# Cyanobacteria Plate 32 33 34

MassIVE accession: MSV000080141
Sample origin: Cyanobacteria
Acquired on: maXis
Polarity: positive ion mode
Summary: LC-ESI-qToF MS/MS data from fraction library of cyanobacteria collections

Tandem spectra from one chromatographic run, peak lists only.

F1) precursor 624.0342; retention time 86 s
    622.0264 : 1000
    540.0035 : 132
    455.9839 : 91
    172.0955 : 77
    477.9867 : 64
    558.0204 : 59
    354.9688 : 54
    373.9680 : 52
    624.0350 : 52
    393.9737 : 50
    267.9380 : 43
    290.9261 : 41
    413.9798 : 41
    331.9469 : 39
    475.9949 : 39
    414.9557 : 38
    289.9398 : 36
    457.9776 : 36
    353.9568 : 35
    351.9692 : 31
    540.0765 : 31
    478.9947 : 28
    541.0054 : 28
    243.9383 : 26
    559.0135 : 25

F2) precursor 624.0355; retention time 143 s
    622.0297 : 1000
    540.0084 : 223
    455.9937 : 121
    393.9720 : 103
    477.9859 : 97
    559.0179 : 84
    415.9762 : 80
    558.0146 : 80
    291.9349 : 73
    413.9802 : 58
    475.9974 : 55
    289.9425 : 51
    624.0316 : 39
    351.9626 : 37
    290.9328 : 35
    520.0042 : 33
    373.9646 : 32
    125.9937 : 32
    541.0007 : 32
    316.9371 : 30
    162.9639 : 29
    310.9967 : 29
    476.9970 : 29
    329.9605 : 28

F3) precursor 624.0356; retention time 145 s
    622.0305 : 1000
    540.0092 : 114
    558.0114 : 92
    393.9669 : 92
    413.9775 : 89
    477.9889 : 86
    287.9475 : 68
    370.9540 : 63
    332.9366 : 63
    475.9867 : 62
    352.9469 : 45
    624.0320 : 45
    476.9975 : 44
    333.9510 : 44
    455.9889 : 42
    331.9517 : 39
    351.9651 : 38
    415.9734 : 38
    458.9734 : 38
    541.0106 : 36
    269.9340 : 34
    266.9864 : 33
    186.9629 : 31
    274.9408 : 31

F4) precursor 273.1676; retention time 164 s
    273.1664 : 1000
    197.1163 : 313
    179.1086 : 167
    271.1535 : 132
    166.0730 : 92
    133.1003 : 90
    205.0536 : 90
    107.0843 : 83
    161.0986 : 74
    118.0654 : 66
    194.1002 : 60
    195.1001 : 50

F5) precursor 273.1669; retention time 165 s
    273.1659 : 1000
    197.1159 : 110
    196.0524 : 49
    271.1536 : 45
    159.0848 : 42
    195.0997 : 42
    150.0632 : 42
    133.0955 : 41
    205.0597 : 41

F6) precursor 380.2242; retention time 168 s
    185.1147 : 1000
    360.1961 : 160
    362.2134 : 101
    186.1181 : 99
    380.2224 : 94
    378.2138 : 84
    344.2007 : 81
    361.1993 : 58
    147.0800 : 52
    187.1200 : 49
    218.1160 : 48
    223.0909 : 47
    363.2100 : 37
    140.0518 : 31
    219.0940 : 28
    173.0946 : 27
    191.1354 : 27
    362.2550 : 27

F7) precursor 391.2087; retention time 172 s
    376.2304 : 1000
    358.2184 : 289
    374.2119 : 74
    391.2083 : 47
    342.1888 : 47
    152.0519 : 46
    344.2038 : 46
    377.2337 : 39
    97.0100 : 30
    140.0503 : 28
    105.0701 : 27
    134.0952 : 24
    129.0713 : 22
    157.1005 : 21
    169.0998 : 21
    117.0703 : 21
    149.0261 : 20
    155.0863 : 20

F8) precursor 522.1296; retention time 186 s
    522.1278 : 1000
    238.0107 : 257
    212.0298 : 224
    463.1465 : 187
    138.0374 : 164
    357.1017 : 156
    311.0972 : 140
    195.0036 : 108
    166.0331 : 90
    476.1178 : 80
    107.0480 : 73
    376.2223 : 72
    214.0271 : 62
    337.0792 : 57
    172.0777 : 56
    383.0873 : 53
    104.0510 : 52
    495.1375 : 47
    197.0158 : 46
    340.0782 : 45
    464.1526 : 42
    240.0054 : 39
    520.2634 : 39
    494.1379 : 39
    196.0103 : 38
    183.0035 : 34
    139.0378 : 27

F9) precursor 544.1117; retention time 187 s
    544.1098 : 1000
    401.0522 : 201
    342.0680 : 133
    386.0642 : 55
    445.0424 : 42
    344.0644 : 41
    388.0560 : 39
    446.0785 : 39
    486.1318 : 38
    385.0769 : 38
    399.0340 : 38
    542.2556 : 36
    405.0679 : 34
    485.1284 : 33
    363.0657 : 29
    403.0458 : 29
    444.0587 : 29
    341.0540 : 27

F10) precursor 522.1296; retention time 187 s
    522.1302 : 1000
    138.0367 : 483
    238.0094 : 450
    172.0794 : 275
    357.1085 : 249
    311.1005 : 227
    212.0305 : 216
    195.0043 : 209
    337.0766 : 177
    166.0304 : 174
    463.1472 : 167
    107.0481 : 150
    464.1492 : 143
    139.0378 : 141
    213.0349 : 106
    359.0938 : 93
    359.1534 : 90
    377.0500 : 74
    104.0498 : 68
    196.0091 : 68
    465.1454 : 65
    197.0222 : 64
    444.0854 : 64
    283.0969 : 61
    188.0509 : 60
    215.1015 : 56
    312.0963 : 54
    157.1050 : 53

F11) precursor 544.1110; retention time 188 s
    544.1105 : 1000
    342.0692 : 455
    401.0490 : 215
    485.1326 : 164
    386.0615 : 110
    446.0514 : 89
    403.0558 : 84
    221.0677 : 75
    363.0689 : 69
    399.0412 : 58
    445.0439 : 58
    343.0706 : 52
    402.0529 : 52
    324.1541 : 49
    541.3076 : 45

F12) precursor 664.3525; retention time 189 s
    299.1960 : 1000
    214.1447 : 562
    664.3533 : 483
    460.2823 : 413
    300.1987 : 267
    271.2017 : 199
    293.1855 : 173
    461.2828 : 167
    186.1120 : 156
    214.1058 : 127
    215.1453 : 114
    168.1011 : 111
    347.1894 : 91
    216.1024 : 82
    330.1904 : 58
    134.0953 : 58
    291.1991 : 52
    363.1992 : 51
    132.1024 : 50
    331.1844 : 49
    367.1618 : 46
    587.1582 : 34
    158.1163 : 34
    313.1922 : 33
    384.1693 : 32
    114.0552 : 30

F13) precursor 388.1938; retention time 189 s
    388.1936 : 1000
    332.1281 : 128
    351.2203 : 76
    309.1516 : 71
    97.0105 : 68
    161.0950 : 66
    213.1132 : 65
    188.0522 : 64
    241.1176 : 63
    275.1123 : 58
    161.0574 : 56
    356.1786 : 49
    317.2091 : 48
    182.0924 : 47
    277.1760 : 47
    145.0607 : 45
    140.0505 : 43
    121.0662 : 40
    96.0632 : 38
    163.1161 : 38
    91.0530 : 37

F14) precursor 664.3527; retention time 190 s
    299.1949 : 1000
    460.2801 : 693
    214.1435 : 632
    664.3527 : 608
    168.1023 : 221
    300.2003 : 199
    186.1127 : 164
    271.2041 : 162
    216.0994 : 156
    366.1612 : 102
    214.1043 : 98
    461.2826 : 96
    215.1469 : 77
    293.1855 : 75
    327.1305 : 74
    158.1155 : 74
    377.2093 : 74
    399.2092 : 70
    331.1938 : 67
    269.1190 : 65
    307.1770 : 63
    347.1840 : 61
    343.1456 : 55
    355.1801 : 55
    462.2881 : 54
    313.1885 : 51
    169.1058 : 50
    173.1262 : 49

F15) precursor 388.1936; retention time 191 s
    388.1932 : 1000
    349.1961 : 332
    351.2052 : 217
    145.0668 : 199
    309.1791 : 198
    115.0515 : 196
    137.0603 : 194
    161.0622 : 190
    149.0243 : 176
    372.2019 : 176
    117.0701 : 172
    157.0991 : 168
    355.1919 : 145
    159.0818 : 143
    313.1758 : 134
    343.1545 : 134
    166.0631 : 125
    99.0268 : 123
    121.0606 : 123
    163.0586 : 116
    230.9604 : 114
    331.2317 : 114

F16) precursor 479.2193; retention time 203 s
    479.2206 : 1000
    407.2347 : 97
    184.9601 : 94
    287.1628 : 86
    194.9852 : 77
    200.1270 : 66
    408.2220 : 65
    359.2352 : 61
    223.1604 : 57
    135.0817 : 50

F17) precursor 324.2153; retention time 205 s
    324.2152 : 1000
    264.1918 : 239
    265.1928 : 43
    273.1806 : 23
    307.2238 : 20
    153.0894 : 15
    176.1165 : 14
    308.2255 : 14
    179.1060 : 13
    123.0782 : 13
    135.0844 : 11
    173.0949 : 11
    105.0710 : 10
    153.0440 : 10
    133.0650 : 9
    151.0770 : 9
    289.1735 : 9
    101.0616 : 9
    213.1593 : 9
    91.0519 : 8
    305.1672 : 8
    131.0877 : 8

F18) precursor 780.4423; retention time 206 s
    324.2142 : 1000
    479.2191 : 530
    264.1922 : 181
    480.2213 : 168
    325.2168 : 150
    265.1898 : 48
    324.2636 : 44
    326.2209 : 38
    481.2185 : 35
    407.2352 : 25
    435.2213 : 23
    399.2122 : 21

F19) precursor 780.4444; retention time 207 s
    324.2148 : 1000
    479.2161 : 414
    325.2166 : 155
    480.2201 : 125
    264.1957 : 82
    481.2132 : 74
    479.2862 : 52
    777.4249 : 44
    131.0833 : 42
    407.2332 : 41

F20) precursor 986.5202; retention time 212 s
    986.5218 : 1000
    942.4929 : 57
    946.5327 : 38
    947.5242 : 36
    968.5055 : 36
    652.3203 : 36
    969.5211 : 36
    243.1104 : 32
    943.5016 : 31
    857.4404 : 28
    502.2549 : 27
    984.5032 : 27
    265.1550 : 27
    421.1960 : 27
    948.5416 : 27
    696.3602 : 23
    704.3529 : 22
    855.4185 : 22
    983.5198 : 21
    811.3980 : 19
    945.4751 : 19
    748.4091 : 18

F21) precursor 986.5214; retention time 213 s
    986.5222 : 1000
    942.4936 : 71
    943.5009 : 66
    243.1127 : 59
    969.5193 : 57
    925.4820 : 57
    811.4013 : 43
    947.5306 : 33
    379.2351 : 33
    968.5038 : 31
    565.0884 : 29
    421.1897 : 28
    150.0974 : 23
    946.5332 : 22

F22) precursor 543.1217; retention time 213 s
    543.1213 : 1000
    464.1536 : 561
    196.0122 : 195
    139.0199 : 182
    465.1567 : 179
    212.0301 : 164
    341.0858 : 159
    111.0259 : 157
    195.0025 : 140
    502.2454 : 110
    216.0675 : 103
    321.0909 : 100
    172.0800 : 97
    146.9941 : 89
    320.0867 : 86
    466.1526 : 84
    197.0171 : 83
    357.1049 : 83
    170.0631 : 76
    339.0926 : 76
    264.0707 : 75
    209.0209 : 74
    501.7441 : 72
    311.0987 : 65
    467.1653 : 55
    211.0202 : 55
    355.0901 : 54
    502.7567 : 53

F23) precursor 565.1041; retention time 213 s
    565.1033 : 1000
    363.0674 : 327
    263.9977 : 177
    422.0457 : 117
    486.1341 : 106
    342.0721 : 102
    386.0595 : 84
    220.0099 : 78
    377.0702 : 77
    364.0719 : 71
    466.0389 : 66
    387.0799 : 65
    487.1343 : 59
    343.0739 : 57
    421.0410 : 55
    423.0524 : 55
    278.0044 : 50
    192.9701 : 46
    519.1154 : 44
    424.0376 : 43
    331.1907 : 42
    365.0642 : 42
    290.0198 : 41
    208.0960 : 40
    305.9973 : 38
    395.0548 : 38
    376.0555 : 36
    428.1010 : 34

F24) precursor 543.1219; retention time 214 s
    543.1215 : 1000
    464.1529 : 396
    341.0854 : 299
    212.0290 : 267
    139.0221 : 196
    216.0692 : 194
    357.1036 : 189
    111.0255 : 153
    196.0105 : 141
    170.0626 : 124
    172.0800 : 115
    195.0032 : 108
    295.0800 : 106
    342.0882 : 105
    465.1556 : 97
    188.0489 : 95
    311.0963 : 90
    294.1179 : 86
    108.0561 : 79
    319.0782 : 77
    355.0941 : 76
    444.0438 : 74
    321.0906 : 72
    501.7477 : 69
    313.1942 : 67
    197.0215 : 64
    217.0692 : 64
    312.1051 : 63

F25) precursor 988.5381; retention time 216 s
    988.5350 : 1000
    986.5214 : 255
    944.5021 : 76
    970.5220 : 74
    945.5114 : 55
    857.4443 : 44
    949.5302 : 38
    986.3468 : 38
    655.3416 : 34
    680.3593 : 30

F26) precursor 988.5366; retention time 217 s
    988.5370 : 1000
    986.5204 : 310
    678.3357 : 83
    422.2069 : 76
    970.5181 : 63
    368.1831 : 62
    945.5266 : 61
    986.3267 : 54
    944.5032 : 52
    949.5549 : 51

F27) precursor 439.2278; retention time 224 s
    197.0389 : 1000
    421.2172 : 821
    422.2190 : 180
    179.0276 : 166
    198.0236 : 129
    241.0283 : 121
    439.2259 : 84
    423.2160 : 39
    199.0336 : 37
    215.0489 : 36
    180.0125 : 34
    223.0186 : 31
    111.9840 : 25
    292.2271 : 21

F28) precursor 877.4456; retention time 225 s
    197.0381 : 1000
    439.2265 : 792
    421.2148 : 744
    440.2306 : 240
    241.0272 : 160
    422.2177 : 138
    215.0472 : 106
    441.2248 : 98
    189.1631 : 95
    198.0410 : 90
    199.0337 : 88
    207.1758 : 81
    423.2150 : 69
    461.2168 : 56
    379.2121 : 37
    180.0185 : 37
    242.0255 : 34
    292.2299 : 30
    263.0157 : 27
    462.2118 : 27
    191.0649 : 26
    123.1157 : 26
    147.1139 : 26
    415.1958 : 24
    403.2064 : 24
    442.2469 : 20

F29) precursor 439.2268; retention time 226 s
    197.0383 : 1000
    421.2160 : 633
    179.0274 : 168
    422.2188 : 145
    198.0232 : 127
    241.0275 : 114
    439.2261 : 106
    423.2132 : 51
    199.0314 : 44
    215.0469 : 29
    292.2252 : 24
    223.0154 : 23
    129.9958 : 21

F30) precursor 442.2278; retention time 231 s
    197.0372 : 1000
    442.2268 : 949
    421.2118 : 473
    422.2172 : 402
    199.0306 : 282
    179.0293 : 254
    439.2117 : 216
    198.0394 : 201
    423.2102 : 200
    109.0983 : 151
    241.0269 : 144
    180.0102 : 104
    190.1683 : 98
    243.1216 : 95
    152.0515 : 91
    181.0170 : 70
    182.0663 : 67
    292.2221 : 67
    242.0293 : 63
    267.1735 : 61
    95.0508 : 60

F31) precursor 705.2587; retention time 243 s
    705.2573 : 1000
    437.1941 : 153
    627.2278 : 134
    611.2318 : 104
    687.2528 : 96
    647.2427 : 95
    533.2119 : 81
    702.3142 : 81
    539.2471 : 79
    656.2430 : 77
    701.3118 : 74
    657.2338 : 69
    523.2360 : 65
    673.2279 : 65
    628.2296 : 61
    646.2439 : 58
    702.4113 : 57
    703.3436 : 54
    561.2117 : 54
    583.2478 : 51
    655.2129 : 50

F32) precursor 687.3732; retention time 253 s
    687.3736 : 1000
    327.1918 : 141
    242.1377 : 101
    142.0829 : 93
    488.2791 : 80
    605.3302 : 61
    523.2941 : 55
    257.1249 : 52

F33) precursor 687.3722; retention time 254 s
    687.3737 : 1000
    327.1924 : 61
    523.2812 : 50
    114.0894 : 46
    142.0845 : 33
    666.3975 : 33
    109.1004 : 29
    387.1833 : 24
    426.2419 : 21
    605.3262 : 21
    442.2274 : 20

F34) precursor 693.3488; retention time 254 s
    327.1919 : 1000
    142.0864 : 541
    488.2750 : 534
    242.1388 : 381
    328.1931 : 193
    489.2769 : 167
    114.0914 : 124
    243.1406 : 86
    216.0993 : 78
    357.1985 : 64
    693.3523 : 59
    329.1985 : 54
    168.1027 : 53
    689.3690 : 49
    217.1050 : 43
    143.0893 : 38
    490.2827 : 32
    313.1858 : 31
    690.2480 : 30
    169.1057 : 29

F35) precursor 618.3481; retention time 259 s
    618.3469 : 1000
    136.0617 : 448
    190.0698 : 317
    600.3362 : 249
    540.0034 : 245
    393.9713 : 228
    309.9520 : 208
    225.1266 : 199
    558.0166 : 187
    331.9607 : 135
    290.9283 : 131

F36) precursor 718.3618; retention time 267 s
    186.1121 : 1000
    514.2884 : 195
    718.3633 : 174
    168.1016 : 132
    715.3299 : 103
    515.2982 : 84
    353.2076 : 83
    716.4062 : 83
    187.1164 : 82
    486.2858 : 68
    716.3315 : 68
    327.2422 : 59
    169.1041 : 49
    475.2062 : 45
    366.1659 : 44
    714.3365 : 44
    317.1634 : 43

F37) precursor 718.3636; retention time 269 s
    186.1126 : 1000
    514.2899 : 255
    168.1022 : 161
    718.3615 : 157
    187.1154 : 150
    515.2927 : 109
    268.1537 : 35
    325.2105 : 24

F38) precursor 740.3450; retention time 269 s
    740.3458 : 1000
    555.2397 : 97
    556.2429 : 78
    208.0932 : 59
    573.2576 : 39
    465.1872 : 36
    149.0953 : 34
    508.2749 : 33
    557.2316 : 32
    394.2365 : 30
    501.1887 : 28
    736.4034 : 25
    655.3542 : 23
    154.1200 : 22
    325.1835 : 21

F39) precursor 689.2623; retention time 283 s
    327.1923 : 1000
    142.0865 : 727
    488.2751 : 655
    242.1375 : 528
    114.0921 : 267
    689.2603 : 257
    489.2763 : 162
    299.1942 : 94
    216.0968 : 88
    243.1392 : 85
    328.1951 : 79
    168.1012 : 75
    143.0902 : 63
    595.2517 : 63
    186.1092 : 56
    507.2274 : 52
    567.2501 : 51
    629.2495 : 46

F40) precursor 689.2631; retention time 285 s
    327.1918 : 1000
    488.2755 : 854
    142.0861 : 759
    242.1392 : 737
    114.0914 : 371
    689.2631 : 152
    489.2802 : 141
    328.1925 : 127
    216.1026 : 125
    243.1428 : 91
    168.1016 : 83
    629.2424 : 47
    143.0894 : 35
    567.2562 : 25
    271.2014 : 23
    299.1982 : 20

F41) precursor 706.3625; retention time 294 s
    341.2060 : 1000
    502.2900 : 590
    256.1539 : 558
    156.1018 : 510
    128.1057 : 265
    342.2089 : 208
    503.2928 : 202
    703.2250 : 194
    706.3624 : 171
    704.2260 : 152
    216.1025 : 129
    186.1108 : 118
    168.1017 : 100
    257.1519 : 88
    347.1824 : 85
    562.1629 : 79
    174.1132 : 79
    169.1051 : 75
    504.2983 : 72
    560.1700 : 67
    157.1043 : 64
    500.1360 : 56
    643.1903 : 56
    505.3114 : 53
    158.1076 : 47
    133.0997 : 43

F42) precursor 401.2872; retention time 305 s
    401.2868 : 1000
    296.2936 : 306
    297.2972 : 109
    188.0537 : 91
    399.3667 : 32
    183.1836 : 31
    205.0783 : 29
    138.0888 : 29
    211.1835 : 20

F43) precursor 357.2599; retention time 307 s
    357.2592 : 1000
    181.0950 : 118
    151.0556 : 79
    152.0535 : 70
    128.0622 : 48
    145.1229 : 46
    91.0556 : 45

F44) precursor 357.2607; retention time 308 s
    357.2606 : 1000
    119.0873 : 74
    355.1716 : 72
    131.0871 : 67
    134.0973 : 52

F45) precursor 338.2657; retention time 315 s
    338.2665 : 1000
    323.2004 : 69

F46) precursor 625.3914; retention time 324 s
    625.3919 : 1000
    622.0282 : 380
    623.0284 : 137
    622.4312 : 66
    563.3157 : 64
    539.9980 : 63
    393.9731 : 57
    607.2551 : 49
    415.9784 : 43
    565.2482 : 41
    477.9895 : 37
    486.9080 : 35
    565.1838 : 34
    247.9401 : 34
    311.9522 : 34
    524.2953 : 34

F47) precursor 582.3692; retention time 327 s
    582.3676 : 1000
    227.1255 : 151
    215.1391 : 132

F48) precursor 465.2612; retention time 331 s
    465.2621 : 1000
    464.3225 : 36

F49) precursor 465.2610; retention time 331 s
    465.2610 : 1000

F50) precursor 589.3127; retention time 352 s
    589.3139 : 1000
    155.0663 : 115
    111.0404 : 86
    127.0339 : 76
    171.0611 : 53
    200.1039 : 46
    259.1129 : 43
    232.0934 : 35
    243.1205 : 34
    139.0736 : 32
    141.0545 : 32
    199.0920 : 32
    393.1789 : 30
    485.2522 : 27
    260.1231 : 26
    172.0914 : 23
    244.1265 : 21

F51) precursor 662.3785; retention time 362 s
    569.3275 : 1000
    662.3793 : 977
    315.1049 : 740
    497.3083 : 382
    343.1363 : 340
    570.3320 : 340
    185.0441 : 269
    313.2758 : 253
    415.1557 : 164
    643.3577 : 155
    201.0356 : 144
    498.3067 : 144
    243.0911 : 129
    301.0861 : 129
    457.1969 : 128
    313.0919 : 119
    225.1144 : 118
    314.2801 : 108
    344.1408 : 104
    429.1715 : 104
    465.3087 : 98
    485.2314 : 87
    417.1878 : 77
    513.2757 : 77
